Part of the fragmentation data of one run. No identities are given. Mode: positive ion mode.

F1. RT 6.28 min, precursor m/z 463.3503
mz,intensity
95.0834,60
105.0686,75
154.0836,73
155.0632,70
155.1277,73
159.0328,87
180.0682,78
186.1095,87
194.9693,61
197.1261,78
199.1056,81
219.0670,63
220.0429,61
223.1232,69
232.0316,69
239.0939,100
244.2605,61
247.0829,61
247.2018,79
257.1067,87
261.1467,96
263.1685,63
264.1475,67
269.1412,72
281.1709,66
285.0511,69
301.1104,60
307.1933,63
309.2438,61
316.1965,85
337.1688,75
348.8560,67
397.1302,61
404.2767,69
454.7814,61
460.1692,64

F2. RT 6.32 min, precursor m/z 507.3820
mz,intensity
133.0876,10
141.0797,8
155.0658,9
155.1051,9
171.0653,8
189.1098,7
207.0671,8
211.0590,9
229.0707,11
235.1687,7
243.1172,9
245.0507,7
272.2837,8
291.0786,7
317.1080,8
331.1727,7
333.1672,10
335.1894,7
343.8159,7
351.1597,11
353.1960,11
359.2106,8
361.2581,7
371.2145,7
381.1827,11
383.1081,7
409.1584,8
419.2047,7
421.2146,7
424.2120,100
425.2126,30
426.2182,17
427.2488,11
433.1536,7
465.3336,8
502.3993,7

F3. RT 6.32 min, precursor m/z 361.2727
mz,intensity
103.8625,19
103.9822,27
120.0525,21
133.0302,21
133.1013,17
136.0791,37
137.0953,19
145.0213,31
159.0373,28
162.9507,20
164.1008,26
167.0708,17
173.0096,20
175.0596,19
183.0654,21
188.0762,54
193.1399,25
203.0754,21
215.1390,19
217.0763,19
225.2261,21
229.1006,19
231.0966,22
245.1099,28
249.1480,18
257.1157,27
262.1943,33
275.1641,27
304.2635,21
319.2568,18
341.2061,100
346.2699,24
359.0183,18
359.1592,19
359.2133,73
359.2497,37

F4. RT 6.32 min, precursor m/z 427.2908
mz,intensity
105.0644,9
133.1013,9
143.1052,10
147.1151,7
159.1179,7
163.0828,9
163.1108,8
166.1667,9
194.1586,7
199.1446,8
199.1783,8
209.1164,8
227.1676,8
231.0905,7
247.0795,8
249.9117,7
251.2661,8
257.1285,9
285.1380,8
289.0910,8
307.2016,13
313.1430,7
319.2283,7
329.1770,8
333.1309,8
347.2513,7
359.2194,20
367.2246,100
368.2272,22
377.2383,7
393.0995,7
397.3160,11
406.3782,8
409.2510,7
421.1951,7
424.2715,7

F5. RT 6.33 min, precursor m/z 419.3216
mz,intensity
121.0991,29
127.1123,27
137.0953,28
147.1126,30
149.1290,56
154.1229,32
177.1217,27
199.1727,35
200.0976,33
207.0900,27
211.0633,31
219.0991,30
221.1141,93
235.0873,32
235.1544,39
245.0445,29
251.1242,37
252.1374,30
260.2423,29
262.1524,31
263.1327,27
275.1674,30
293.1270,28
309.7930,30
310.2379,27
311.2656,30
324.2319,27
337.2371,58
338.2376,100
343.1816,35
346.3218,27
357.1688,32
385.3351,33
403.1835,28
403.3593,66
417.1499,34

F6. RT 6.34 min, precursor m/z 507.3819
mz,intensity
99.0866,10
107.0460,9
148.0507,10
155.0667,14
186.1013,9
189.0909,10
211.0576,8
212.1459,8
221.0919,10
240.1174,10
243.1143,12
258.2083,8
285.0880,9
289.0739,8
291.9996,8
303.2315,9
309.0548,9
318.8307,9
353.2012,18
361.2644,9
365.6923,11
369.2547,8
381.1848,17
383.0306,9
392.7725,8
413.2481,9
424.2102,100
425.2181,35
426.2179,24
427.2433,27
428.2429,11
453.3313,8
465.2891,9
475.1034,11
505.2564,9
505.3834,9

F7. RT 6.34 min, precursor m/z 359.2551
mz,intensity
103.9823,20
116.9962,22
129.0174,26
137.0279,26
141.1247,23
143.0839,21
145.0218,40
151.0364,19
168.0394,21
175.1053,22
185.0794,38
187.0681,30
187.0893,36
187.1424,28
188.0775,100
192.1140,37
204.8600,24
205.1078,20
205.1876,19
214.9109,19
217.0774,42
218.0786,23
231.0929,36
235.0916,28
248.1474,22
257.1081,19
258.1104,20
274.0894,19
299.2006,30
314.2076,20
323.1906,21
335.1863,31
335.2227,19
341.2061,81
342.2048,33
357.1988,25

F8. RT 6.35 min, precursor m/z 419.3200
mz,intensity
104.9239,54
107.0872,78
121.0620,63
135.0414,54
137.0977,76
155.0708,76
159.0252,65
181.0253,55
184.1197,55
191.0358,53
191.1018,51
192.1153,55
193.1647,74
195.1193,54
235.0296,70
237.1421,55
243.1236,68
247.0954,73
257.0714,58
262.1462,76
263.2383,53
291.1333,62
307.2246,58
309.2647,86
315.1535,70
322.2183,54
337.2368,100
338.2372,54
339.2401,86
345.1864,58
357.2038,59
359.2123,70
397.1737,59
402.3534,55
403.1871,61
403.3572,57

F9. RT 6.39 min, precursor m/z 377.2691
mz,intensity
79.0109,7
107.9638,6
111.1187,8
139.0779,7
155.1040,7
169.1008,7
175.0332,6
176.1194,7
182.1698,6
188.0059,6
192.1119,25
194.1290,6
208.1363,8
219.1196,9
228.1047,7
241.1138,6
246.1606,6
262.1747,6
264.0984,7
267.1531,6
277.1419,47
278.2486,13
279.1554,20
280.1514,7
293.2100,29
298.1890,7
301.1430,7
301.2202,6
312.1823,6
323.1363,7
343.1776,6
361.4424,6
375.1772,8
375.2135,18
375.2501,100
375.3058,7

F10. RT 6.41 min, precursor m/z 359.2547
mz,intensity
96.0832,16
103.0570,16
111.0077,12
145.0181,11
147.1198,13
151.1131,16
161.1271,13
169.1268,13
187.0823,12
193.0800,32
197.0806,12
203.0610,12
203.1489,15
215.1411,13
217.0796,25
218.0770,18
223.0961,11
229.0797,100
233.1122,16
237.3012,12
239.1684,12
242.0511,11
249.2233,11
273.2366,13
277.2070,12
297.1078,14
305.2411,19
335.1902,33
336.2030,13
339.1845,13
341.2058,80
342.2076,20
345.7148,14
353.2009,34
357.1357,12
357.2748,24

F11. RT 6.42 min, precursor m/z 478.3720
mz,intensity
107.0891,72
111.1251,64
139.0334,67
141.0726,59
147.0475,70
158.9297,82
162.1288,93
169.1242,93
180.1053,72
211.0660,98
215.0507,69
217.0570,62
221.0502,70
229.0826,80
235.0598,64
239.0915,67
247.0794,67
251.0769,74
252.0868,84
279.1921,69
279.2287,77
280.2271,67
300.1681,59
305.2291,61
336.2010,66
343.2258,62
351.2603,69
353.2072,72
358.2081,62
359.2218,82
367.1391,61
367.4099,100
414.2128,61
434.2606,92
448.2644,62
460.3582,69

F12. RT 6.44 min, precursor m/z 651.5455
mz,intensity
207.0986,55
208.1032,11
235.1279,3
319.2244,4
337.2350,100
338.2385,25
353.1945,4
649.4468,5

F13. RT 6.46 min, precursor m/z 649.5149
mz,intensity
101.0610,3
119.0388,3
166.0924,6
177.1186,3
207.0984,34
207.1387,6
208.1026,9
211.0572,3
235.1265,10
240.0956,4
241.0740,3
258.0770,4
284.2854,4
291.1636,4
299.2003,4
303.1887,6
313.3368,3
317.2018,3
319.1964,3
335.9405,5
336.1995,3
336.9040,4
337.2342,100
338.2413,12
346.2886,4
349.2125,4
353.2007,3
363.2154,3
363.2495,3
368.2228,3
371.2137,4
440.9155,3
495.3600,3
507.3083,6
522.7554,4
646.4465,3

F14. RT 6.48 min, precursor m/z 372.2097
mz,intensity
103.0571,96
119.0822,78
147.0814,83
155.0607,81
166.0258,65
173.1275,65
177.0213,72
180.0894,94
193.1259,98
198.9090,74
211.0605,65
219.0374,65
247.0828,78
258.1826,70
261.2063,70
289.0727,69
291.1603,81
291.1875,65
295.1667,65
298.2204,72
305.9077,70
325.1034,87
325.1751,83
329.1375,72
330.1743,70
332.2420,100
354.2802,69
369.1705,83

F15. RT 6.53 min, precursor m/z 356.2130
mz,intensity
119.0866,64
139.0781,84
140.1172,100
141.0751,93
159.0377,80
169.1037,65
173.0516,67
187.0701,89
187.8153,69
188.0798,84
199.0241,71
202.0389,67
205.0821,84
211.0517,78
216.1143,67
226.0751,75
229.0346,82
229.0724,100
253.8307,71
257.1171,64
273.2171,85
291.1943,65
294.1250,69
297.1802,64
306.8585,78
322.3076,84
326.6803,89
331.1875,64
335.1807,87
341.2103,55
354.3664,71

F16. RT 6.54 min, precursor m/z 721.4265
mz,intensity
372.1692,100
373.1726,28
374.1672,39
375.1697,9

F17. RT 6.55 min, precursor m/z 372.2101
mz,intensity
123.0821,84
211.0693,76
229.0765,74
243.1937,74
252.0868,77
261.1450,79
295.2211,73
312.0559,100
369.3089,81
370.6933,83

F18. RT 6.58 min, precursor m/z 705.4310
mz,intensity
356.1739,94
357.1776,25
358.1711,25
359.1739,5
359.2176,4
372.1691,100
373.1726,13
374.1666,33
375.1720,3
375.2466,4

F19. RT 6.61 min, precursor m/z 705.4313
mz,intensity
136.1255,3
220.9289,5
356.1746,95
357.1784,16
358.1721,29
359.1727,8
359.2150,5
361.1931,4
361.2308,3
372.1698,100
373.1731,16
374.1661,29
375.1657,8
526.0131,3

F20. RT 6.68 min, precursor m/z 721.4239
mz,intensity
110.9765,8
127.9148,6
262.9300,6
299.1218,9
336.1966,8
356.1625,6
358.1668,6
364.7764,9
367.2234,22
368.2264,24
369.8501,8
370.1352,7
372.1697,100
373.1746,18
373.2494,8
374.1697,9
375.1730,13
375.2451,7
376.2489,6
385.1818,8
387.1661,6
387.2463,9
388.1467,7
392.2054,7
393.2583,7
413.1981,8
416.2452,7
419.1763,7
419.2162,6
421.2288,7
430.9131,6
449.1898,6
627.0828,6
651.0496,7
677.4633,7
677.5255,6

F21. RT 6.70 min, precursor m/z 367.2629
mz,intensity
68.9899,46
82.9609,42
109.0356,41
111.0687,44
121.0927,41
148.1185,56
153.0554,54
162.1341,34
165.1963,41
214.9227,37
219.1348,37
225.1056,76
234.1441,52
250.9354,43
271.3102,39
278.1795,46
283.8900,50
286.3165,39
289.0695,43
289.1645,42
291.1979,35
295.1054,34
297.7020,42
304.9412,34
307.1271,35
321.2834,44
325.6564,43
326.0946,39
327.2292,100
327.9620,38
328.2355,58
329.2506,43
344.2224,48
358.1748,37
365.1835,40
365.2541,38

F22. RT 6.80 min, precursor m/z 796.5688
mz,intensity
119.0259,73
174.0203,67
231.1172,69
292.9525,69
305.9113,81
307.0713,69
313.1224,73
333.1241,77
335.2592,77
348.1911,69
350.1803,79
360.2222,71
363.0641,75
371.2649,79
373.1613,75
374.1689,85
378.2404,69
379.2395,75
384.2623,69
387.1970,100
403.2720,79
426.2129,87
430.9416,87
447.1884,77
459.2819,100
505.2673,77
547.2150,81
616.0449,81
626.3001,92
654.9181,85
666.7334,73
676.3910,75
694.4771,77
750.0217,83
752.4251,75
755.3917,85

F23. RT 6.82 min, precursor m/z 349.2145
mz,intensity
95.0886,32
105.0687,29
119.0840,39
121.0985,32
123.1175,19
127.0287,19
133.0988,29
135.1155,31
138.1329,19
139.1109,19
151.0421,27
161.1362,23
163.1070,19
170.1143,22
175.1489,19
177.0959,21
178.1213,32
179.1108,21
196.1300,44
209.1281,31
224.0840,23
226.1289,19
227.1774,20
233.2241,23
235.1303,36
265.2350,22
275.1213,21
279.1491,24
295.1324,24
312.7243,23
313.1396,26
315.2668,33
333.2303,24
333.2802,100
347.2108,19
347.2504,27

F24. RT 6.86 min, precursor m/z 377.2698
mz,intensity
84.9040,36
120.1202,34
121.0663,40
121.1014,35
147.1176,29
193.1288,33
194.1227,77
198.9848,42
200.0781,30
223.1289,100
231.0021,37
236.9031,28
248.1442,32
249.1482,30
251.1654,28
254.0908,34
257.2340,31
261.1420,31
262.1784,29
271.9393,35
278.2126,28
279.1561,62
280.1592,28
303.1577,28
307.1792,30
309.2065,46
310.8237,36
316.1220,30
322.8543,38
348.9339,33
349.2275,28
361.2388,28
374.1627,33
374.2573,33
375.1647,80
375.2501,72

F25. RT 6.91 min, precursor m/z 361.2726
mz,intensity
111.0790,24
137.0534,28
145.0973,29
155.0334,35
158.9641,42
162.0504,29
170.1091,24
177.1192,32
185.1145,28
193.1176,31
213.1729,24
220.1431,29
220.9320,24
226.9675,25
229.0774,81
235.1331,27
243.0211,29
249.1889,34
256.1819,27
257.1063,25
279.1524,32
281.1806,26
281.2107,25
282.8982,25
295.0880,25
303.2268,32
305.8588,27
314.9838,27
315.2416,25
320.6735,28
327.9365,27
331.2308,33
359.1237,38
359.2204,100
359.3201,27
359.3649,39

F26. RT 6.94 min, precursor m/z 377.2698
mz,intensity
106.0396,14
107.0089,11
109.9642,16
110.0330,11
120.0744,11
131.0822,11
152.0821,10
163.1491,11
173.9454,14
181.9554,16
198.1549,11
200.0303,14
217.0807,12
220.8434,11
223.1310,31
224.1497,13
226.9526,12
237.1881,14
248.1593,11
249.1439,37
261.1453,25
272.0345,11
277.1416,10
279.1566,100
279.1891,12
280.1596,22
287.1915,11
300.3270,12
309.2402,13
318.2660,12
322.2505,14
324.1570,12
328.1601,13
375.1803,25
375.2164,13
375.2500,13

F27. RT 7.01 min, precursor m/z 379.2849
mz,intensity
105.0686,9
129.0670,9
144.0614,10
146.9945,9
147.0838,9
172.0558,9
177.0901,8
191.1044,9
194.1254,11
199.1448,11
205.1419,9
205.8693,8
206.0320,10
215.1763,11
222.1641,8
234.1394,8
234.7977,9
243.9433,9
257.1829,9
260.1943,8
265.0697,10
269.1900,11
270.3174,9
277.1382,9
279.1573,59
280.1570,16
295.2358,9
315.8956,8
321.2365,8
331.9918,10
332.9132,11
357.7905,11
358.3892,13
362.2416,11
372.3005,13
377.2293,100

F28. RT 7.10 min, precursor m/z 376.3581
mz,intensity
100.9992,45
143.0412,47
150.9507,51
152.0798,45
181.0977,55
191.1432,44
205.8324,49
219.8364,44
220.9234,49
231.1112,46
261.8952,59
263.1203,54
275.0590,59
276.1556,52
279.1622,51
291.1301,58
297.9802,46
298.1142,45
301.1432,47
306.2352,61
307.1586,45
309.2055,100
316.1471,52
319.2076,60
323.2588,48
325.2114,53
331.1335,45
331.2522,48
333.1824,53
336.7219,60
343.9494,45
358.7664,46
367.2199,45
374.1786,62
374.2885,54

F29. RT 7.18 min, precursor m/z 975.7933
mz,intensity
152.0428,3
226.9611,4
269.1521,3
273.1841,3
317.2443,4
337.1780,4
356.2303,5
359.1542,4
366.2592,3
383.2640,3
393.3048,3
421.2749,9
422.2729,6
424.2580,4
439.2805,13
440.2834,5
463.3156,4
466.1809,3
481.3247,11
482.3319,6
493.3074,3
498.8891,4
499.3386,100
499.4181,4
500.3398,16
501.3468,6
737.5150,4

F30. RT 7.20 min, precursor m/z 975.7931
mz,intensity
150.0523,4
215.1356,4
269.1575,5
271.2016,6
282.1593,6
283.2399,4
305.1531,5
311.2344,4
325.2543,5
356.2317,5
362.9250,4
371.0349,4
391.2677,5
399.2782,5
401.2487,5
405.2478,6
421.2798,7
422.2759,5
426.3500,4
439.2786,13
441.3296,8
480.2175,4
481.3317,14
482.3363,10
497.2177,5
498.8904,10
499.2726,5
499.3408,100
500.3438,31
501.3469,10
506.2203,4
670.7518,4
713.8965,5
738.5139,9
752.8453,4
845.3713,4

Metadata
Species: Cyanobacteria
Instrument: maXis
Preparation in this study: Cyanobacterial extracts fractionated in 96-well plates, analyzed by LC-ESI-qToF MS/MS on a maXis instrument.
Method: LC-ESI-qToF MS/MS, maXis
Data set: Cyanobacteria
Repository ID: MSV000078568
